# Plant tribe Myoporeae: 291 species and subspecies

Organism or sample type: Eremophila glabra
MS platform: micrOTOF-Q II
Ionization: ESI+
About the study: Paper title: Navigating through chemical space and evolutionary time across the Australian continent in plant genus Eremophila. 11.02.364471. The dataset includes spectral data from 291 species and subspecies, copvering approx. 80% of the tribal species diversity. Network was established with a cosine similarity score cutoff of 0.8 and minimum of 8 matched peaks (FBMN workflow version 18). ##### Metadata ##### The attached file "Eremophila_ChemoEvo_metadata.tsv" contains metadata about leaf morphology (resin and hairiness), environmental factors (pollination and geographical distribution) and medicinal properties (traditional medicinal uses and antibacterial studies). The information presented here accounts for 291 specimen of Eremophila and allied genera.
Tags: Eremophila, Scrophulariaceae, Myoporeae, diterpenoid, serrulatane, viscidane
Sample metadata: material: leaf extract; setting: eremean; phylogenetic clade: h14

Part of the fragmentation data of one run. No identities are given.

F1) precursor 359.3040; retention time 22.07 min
- High (over 25%): 67.0532, 71.0854, 81.0694, 83.0842, 85.1005, 95.0856, 97.1004, 109.1022
- Mid (5 to 25%): 65.0385, 68.0545, 69.0695, 72.0887, 75.0443, 84.0902, 96.0875, 99.1157, 110.1025, 111.1165, 113.1304, 123.1207, 127.1454, 137.1321, 249.2521, 267.2691, 268.2766, 285.2769, 341.3018
- Low (up to 5%): 57.0699, 70.0702, 79.0526, 82.0686, 89.0292, 103.0749, 150.1346, 151.1567, 165.1618

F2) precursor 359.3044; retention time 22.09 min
- High (over 25%): 71.0858, 81.0701, 83.0848, 85.1020, 95.0861, 97.1009, 109.1030, 267.2677
- Mid (5 to 25%): 67.0524, 69.0690, 72.0887, 89.0575, 99.1175, 110.1295, 111.1213, 123.1151, 124.1219, 127.1462, 128.1634, 151.1597, 285.2800, 303.3033, 341.3040, 342.2971
- Low (up to 5%): 57.0711, 71.9838, 93.0703, 96.0933, 107.0910, 110.1050, 113.1356, 141.1646, 155.1831, 183.2085, 209.2371, 268.3146

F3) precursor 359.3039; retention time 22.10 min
- High (over 25%): 71.0856, 81.0692, 83.0848, 85.1003, 95.0863, 97.1021, 109.0999
- Mid (5 to 25%): 57.0704, 67.0548, 69.0686, 72.0893, 89.0541, 96.0907, 99.1180, 103.0763, 111.1173, 113.1300, 123.1122, 125.1323, 127.1483, 207.2188, 267.2708, 268.2708, 285.2732, 341.3014, 342.3103
- Low (up to 5%): 70.0396, 86.1030, 201.1835, 249.2490

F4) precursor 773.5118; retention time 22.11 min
- High (over 25%): 259.2043, 335.2587, 611.4665, 612.4663
- Mid (5 to 25%): 333.2452, 336.2617, 613.4686, 755.5125, 773.5105
- Low (up to 5%): 121.1020, 135.1151, 147.1230, 161.1311, 184.0746, 241.1922, 243.2046, 260.2090, 261.2166, 301.2685, 334.2499, 336.3075, 337.3189, 495.3161, 519.4310, 529.3845, 593.4568, 593.5266, 594.4584, 609.4619, 613.6895, 720.4686, 737.4897, 738.4888, 756.4916, 756.5433, 757.5457

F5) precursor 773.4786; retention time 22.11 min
- High (over 25%): 335.2529, 611.4636, 612.4675
- Mid (5 to 25%): 241.1929, 259.2058, 333.2420, 613.4709, 755.4998, 756.5239
- Low (up to 5%): 119.0840, 121.0966, 135.1155, 147.1183, 149.1372, 161.1293, 163.1350, 184.0671, 233.1983, 242.1906, 242.2388, 260.2093, 261.2178, 334.2381, 336.2592, 339.2810, 351.2539, 367.2249, 429.2711, 477.3299, 593.4579, 609.4501, 613.5733, 719.4770, 719.5243, 720.4997, 737.5394

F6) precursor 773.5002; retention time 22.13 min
- High (over 25%): 335.2592, 611.4628, 612.4625
- Mid (5 to 25%): 259.2029, 333.2393, 336.2620, 613.4702, 755.5058, 773.5105
- Low (up to 5%): 109.1028, 135.1157, 149.1322, 161.1325, 163.1060, 164.1754, 184.0820, 241.1947, 257.1871, 258.1765, 260.2096, 261.2173, 320.3075, 334.2411, 337.2525, 351.2449, 398.2399, 421.2594, 502.3457, 537.4105, 583.4476, 593.4518, 612.6620, 701.5634, 737.4923, 756.4976, 756.5621

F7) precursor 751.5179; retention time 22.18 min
- High (over 25%): 259.2037, 313.2756, 589.4775
- Mid (5 to 25%): 161.1426, 175.1468, 215.1371, 241.1927, 260.2091, 314.2682, 333.2455, 334.2417, 589.6238, 590.4860, 591.4897
- Low (up to 5%): 113.0949, 147.1164, 231.2084, 572.4603, 588.5807, 613.5851, 715.5081, 733.5178, 733.5689

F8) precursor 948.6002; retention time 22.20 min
- High (over 25%): 589.4821, 590.4890
- Mid (5 to 25%): 163.0566, 259.2050, 260.2064, 313.2794, 314.2848, 333.2649, 571.4897, 591.4871, 715.5338, 751.5346, 752.4886, 913.5545
- Low (up to 5%): 334.2445

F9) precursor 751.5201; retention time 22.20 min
- High (over 25%): 259.2085, 313.2705, 589.4792, 589.5629, 590.4844
- Mid (5 to 25%): 150.1294, 161.1346, 162.1367, 231.2001, 241.1973, 241.2738, 260.2091, 333.2395, 334.2390, 367.2248, 403.2365, 441.2672, 571.4650, 572.4747, 591.4777, 625.4898, 655.4732, 679.5337, 680.5175, 697.4841, 715.5279, 717.5178, 733.5258, 735.5423
- Low (up to 5%): 336.2999, 601.4866, 643.5267

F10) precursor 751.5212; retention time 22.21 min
- High (over 25%): 259.2092, 313.2746, 589.4842, 590.4896
- Mid (5 to 25%): 135.1304, 147.1146, 149.1372, 161.1367, 175.1266, 241.1938, 260.2105, 275.2077, 314.2845, 333.2440, 441.2599, 571.4288, 573.5201, 587.4921, 631.4414, 668.4385, 733.5613, 734.5247
- Low (up to 5%): 175.1558, 187.1512, 343.2778, 375.3122, 496.3103, 571.4948, 587.4302, 613.4890, 697.5124

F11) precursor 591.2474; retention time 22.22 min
- High (over 25%): 591.2557
- Mid (5 to 25%): 147.1255, 161.1361, 162.1241, 171.1392, 191.0649, 192.0778, 205.0828, 231.2002, 239.2317, 241.2045, 259.2068, 313.2783, 314.2742, 314.3420, 315.1953, 333.2435, 515.2799

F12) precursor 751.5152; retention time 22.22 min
- High (over 25%): 259.2050, 313.2734, 333.2420, 589.4832, 590.4731
- Mid (5 to 25%): 133.0996, 135.1160, 145.0910, 171.1172, 176.1447, 239.2318, 241.2019, 260.2145, 314.2715, 333.2997, 349.2035, 571.4476, 587.4730, 589.7239, 590.5912, 591.4991, 591.5733, 715.5069, 716.5215, 733.5295, 734.5806
- Low (up to 5%): 105.0802, 222.1549, 571.5453, 589.7863

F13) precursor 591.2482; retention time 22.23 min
- High (over 25%): 591.2533
- Mid (5 to 25%): 314.2775, 315.1989
- Low (up to 5%): 105.0764, 119.0856, 145.0997, 147.1160, 175.1461, 191.0702, 206.0869, 239.2642, 241.2077, 242.2041, 259.2016, 260.2144, 313.2757, 333.2392, 335.1252, 532.2349

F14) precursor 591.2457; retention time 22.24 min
- High (over 25%): 178.1139, 191.0685, 247.1288, 259.2094, 260.2027, 290.8563, 313.1772, 313.2815, 314.2606, 315.1923, 316.2444, 333.2480, 476.2890, 589.4919

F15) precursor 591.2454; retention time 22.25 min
- High (over 25%): 159.1113, 189.0571, 189.1706, 191.0723, 219.1116, 239.2383, 257.1902, 259.2037, 260.2071, 313.2709, 315.1962, 333.2292, 369.2367, 517.3232, 531.2321, 559.2316

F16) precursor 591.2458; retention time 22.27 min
- High (over 25%): 123.1105, 131.0825, 191.0718, 203.0937, 257.1525, 259.1294, 259.2000, 260.2030, 299.1866, 313.1923, 313.2637, 314.2765, 315.1918, 515.2675, 559.2585, 583.4605, 585.2417

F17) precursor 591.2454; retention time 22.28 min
- High (over 25%): 189.0529, 191.0720, 205.0831, 219.0964, 259.2043, 260.2060, 313.1849, 313.2617, 313.3163, 315.1908, 316.1945, 321.2396, 333.2460, 531.2510, 559.2361, 560.2379

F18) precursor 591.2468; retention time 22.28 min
- High (over 25%): 191.0716, 205.0903, 231.1243, 247.1374, 259.2004, 313.1748, 313.2592, 315.1968, 316.1953, 333.2377, 559.2479, 560.2358
- Mid (5 to 25%): 112.1290, 272.1438, 273.1293, 314.2856, 323.2154, 589.4051

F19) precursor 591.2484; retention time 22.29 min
- High (over 25%): 191.0714, 203.0710, 205.0834, 259.2032, 313.2754, 315.2000, 333.2434, 531.2653, 559.2239
- Mid (5 to 25%): 109.0958, 118.0805, 147.1223, 173.0608, 173.1042, 189.0683, 217.0866, 231.2153, 239.2227, 245.1166, 260.2070, 314.2784, 334.2380, 487.1392

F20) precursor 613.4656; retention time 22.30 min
- High (over 25%): 79.0511, 109.0997, 123.1129, 147.1262, 149.1488, 221.2035, 259.2071, 261.2169, 279.2413, 298.1834, 333.2454, 335.2604, 336.2686, 337.2722, 392.2992, 467.3185, 491.4000, 521.4250, 539.4365, 595.4614, 595.5489, 596.4772
- Mid (5 to 25%): 81.0684, 85.0641, 95.0836, 443.3134, 489.3266

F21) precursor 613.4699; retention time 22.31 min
- High (over 25%): 93.0701, 107.0800, 163.1477, 203.1320, 259.2419, 261.2196, 323.2574, 333.2396, 335.2587, 336.2547, 337.2737, 337.3443, 342.2823, 462.3306, 543.4148, 595.4665, 596.5045
- Mid (5 to 25%): 123.1297, 135.1179, 171.1157, 303.2928, 329.1959, 490.4039

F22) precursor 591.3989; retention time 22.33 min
- High (over 25%): 191.0694, 259.2028, 313.2737
- Mid (5 to 25%): 69.0671, 105.0645, 135.1171, 149.1352, 205.0816, 207.0952, 231.1335, 241.1983, 245.1105, 257.1216, 259.1358, 260.2041, 313.1697, 315.1934, 333.2652, 459.2788, 554.5610, 559.2009

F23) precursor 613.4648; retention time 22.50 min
- High (over 25%): 109.0999, 121.0977, 123.1204, 161.1500, 259.2005, 261.2338, 308.2062, 333.2948, 335.2526, 336.2636, 337.2791, 477.3631, 490.3340, 539.4637, 595.4692
- Mid (5 to 25%): 163.1072, 185.1367, 309.2458, 333.2348, 409.3102, 429.5120, 504.3895, 543.3981

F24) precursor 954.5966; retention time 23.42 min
- High (over 25%): 335.2577, 337.2743, 613.4833, 614.4838
- Mid (5 to 25%): 163.0605, 243.2220, 261.2248, 275.1820, 333.2433, 336.2592, 461.2584, 595.4675, 595.5574, 596.4840, 615.4861, 954.6040
- Low (up to 5%): 67.0661, 133.1197, 173.1302, 253.1757, 263.2802, 280.2538, 321.2624, 503.3531, 757.5301

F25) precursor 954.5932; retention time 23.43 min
- High (over 25%): 335.2598, 613.4802, 614.4833
- Mid (5 to 25%): 163.0586, 261.2315, 325.1190, 333.2446, 336.2634, 337.2734, 595.4822, 596.4752, 615.5001
- Low (up to 5%): 145.0465, 149.1303, 165.1704, 180.1078, 253.1833, 259.2046, 262.2221, 263.2629, 297.2988, 311.2873, 334.2588, 338.2777, 405.2886, 503.3642, 757.4960

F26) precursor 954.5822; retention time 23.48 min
- High (over 25%): 335.2595, 613.4778, 614.4888
- Mid (5 to 25%): 163.0624, 259.2076, 261.2181, 336.2676, 337.2666, 595.4711, 596.4766, 615.4865
- Low (up to 5%): 85.0661, 123.1158, 135.1040, 145.0497, 164.0585, 180.0867, 260.2069, 325.1768, 333.2487, 334.2379, 340.3387, 353.2433, 361.2862, 392.3724, 443.3168, 469.0890, 473.4662, 489.3344, 543.3676, 543.4247, 597.4868, 616.4830, 776.5353

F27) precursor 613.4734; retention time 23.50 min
- High (over 25%): 613.4807
- Mid (5 to 25%): 135.1165, 259.1987, 261.2184, 335.2595, 337.2734, 595.4680
- Low (up to 5%): 67.0541, 81.0715, 95.0946, 105.0681, 107.0824, 109.0980, 133.1006, 145.1096, 159.1154, 161.1334, 201.1641, 215.1815, 241.1884, 255.1927, 262.2221, 263.2418, 279.2435, 281.2041, 309.2294, 333.2411, 336.2627, 338.2693, 349.2711, 465.3700, 503.3698, 503.4357, 571.4150, 596.4724, 597.4812

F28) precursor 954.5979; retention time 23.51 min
- High (over 25%): 335.2572, 613.4794, 614.4830
- Mid (5 to 25%): 163.0593, 180.0845, 259.2030, 333.2383, 336.2591, 337.2699, 595.4729, 596.4678, 615.4979
- Low (up to 5%): 145.0462, 149.1290, 243.2116, 261.2145, 326.0986, 351.2852, 491.3646, 519.4029, 521.4333

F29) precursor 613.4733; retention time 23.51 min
- High (over 25%): 613.4822
- Mid (5 to 25%): 67.0539, 95.0882, 109.0992, 123.1160, 135.1166, 149.1304, 259.2032, 261.2212, 281.2175, 333.2428, 335.2607, 336.2555, 337.2665, 595.4722
- Low (up to 5%): 147.1179, 163.1449, 173.1325, 203.1369, 259.2435, 260.2052, 279.2268, 321.2494, 323.2480, 331.2713, 334.2524, 341.2844, 375.3668, 451.3437, 503.3711, 506.3920, 543.3920, 568.4267, 577.4431, 585.4941, 596.4670

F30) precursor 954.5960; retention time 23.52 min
- High (over 25%): 335.2598, 613.4839, 614.4880
- Mid (5 to 25%): 163.0594, 261.2104, 333.2393, 336.2617, 337.2741, 595.4625, 596.4832, 615.4808, 954.5879
- Low (up to 5%): 91.0358, 145.0499, 259.2087, 325.1238, 334.2452, 338.2709, 415.3290, 585.3932, 601.0676, 666.3334, 758.4986, 777.6265, 797.3607
